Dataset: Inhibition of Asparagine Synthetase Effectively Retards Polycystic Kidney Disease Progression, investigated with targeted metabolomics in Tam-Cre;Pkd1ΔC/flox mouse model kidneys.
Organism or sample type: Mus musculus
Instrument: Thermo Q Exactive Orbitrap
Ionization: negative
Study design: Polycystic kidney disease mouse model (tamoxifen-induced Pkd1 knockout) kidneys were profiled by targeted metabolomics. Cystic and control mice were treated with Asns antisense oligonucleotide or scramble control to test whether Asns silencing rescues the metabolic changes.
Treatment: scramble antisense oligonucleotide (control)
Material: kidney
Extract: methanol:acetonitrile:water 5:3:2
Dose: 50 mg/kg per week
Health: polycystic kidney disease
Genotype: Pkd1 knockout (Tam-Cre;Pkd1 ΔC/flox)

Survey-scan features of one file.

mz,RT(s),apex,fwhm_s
618.485,224,7.7e4,4
173.046,224,4.2e5,18
285.083,224,2.7e5,4
175.061,224,2.6e5,4
864.449,224,2.2e5,3
449.295,224,2.1e5,4
101.024,224,2.0e5,4
535.413,224,1.7e5,4
403.325,224,1.6e5,4
189.077,224,1.6e5,3
143.071,224,1.6e5,3
152.986,224,1.5e5,5
329.288,224,1.5e5,3
838.433,224,1.5e5,2
346.993,224,1.4e5,3
389.323,224,1.4e5,6
210.044,224,1.3e5,2
185.082,224,1.2e5,4
287.114,224,1.2e5,3
241.108,224,1.1e5,4
289.129,224,1.0e5,3
168.034,224,9.5e4,2
219.087,224,8.8e4,4
233.103,224,8.8e4,4
794.529,224,7.7e4,2
145.087,224,7.3e4,3
181.014,224,7.2e4,6
347.135,224,7.1e4,2
87.009,225,6.3e5,1
231.087,225,5.7e5,3
248.080,225,4.2e5,4
159.066,225,4.0e5,4
161.046,225,2.4e5,3
701.594,225,2.3e5,5
389.326,225,2.2e5,4
474.388,225,1.5e5,4
273.134,225,1.5e5,3
453.271,225,1.3e5,3
926.522,225,1.2e5,4
133.051,225,1.2e5,2
243.087,225,1.2e5,4
231.124,225,1.2e5,3
261.098,225,1.1e5,3
259.082,225,1.1e5,3
307.194,225,1.1e5,5
131.071,225,9.9e4,2
418.299,225,9.7e4,1
317.124,225,8.8e4,3
461.349,225,7.8e4,6
289.093,225,7.7e4,2
285.134,225,7.7e4,3
201.088,225,7.5e4,2
303.145,225,7.4e4,3
863.565,225,7.3e4,5
723.497,225,6.2e4,1
103.004,225,5.6e5,3
128.035,225,5.4e5,1
138.971,225,2.7e5,4
103.040,225,2.3e5,2
72.993,225,1.8e5,4
140.986,225,1.7e5,3
203.092,225,1.6e5,3
257.103,225,1.6e5,4
94.981,225,1.5e5,3
594.376,225,1.4e5,5
116.035,225,1.3e5,2
217.108,225,1.2e5,3
124.007,225,1.2e5,2
592.364,225,1.2e5,2
193.028,225,1.2e5,1
87.463,225,1.0e5,2
245.067,225,9.0e4,4
900.506,225,8.5e4,3
241.217,225,7.4e4,13
275.114,225,7.0e4,5
85.030,225,7.0e4,7
407.266,225,6.4e4,4
199.098,225,6.2e4,4
169.087,225,6.2e4,4
746.513,225,7.9e5,2
747.517,225,6.8e5,2
748.529,225,6.3e5,2
786.529,225,5.8e5,2
762.508,225,5.5e5,2
145.051,225,5.5e5,4
790.539,225,4.9e5,2
215.092,225,4.5e5,3
772.529,225,4.3e5,2
788.544,225,4.1e5,1
838.560,225,3.6e5,2
902.522,225,3.2e5,3
467.287,225,3.1e5,5
75.009,225,3.0e5,2
425.185,225,2.8e5,6
173.082,225,2.7e5,3
131.035,225,2.6e5,3
129.056,225,2.6e5,6
808.514,225,2.4e5,2
806.498,225,2.4e5,2
259.119,225,2.3e5,3
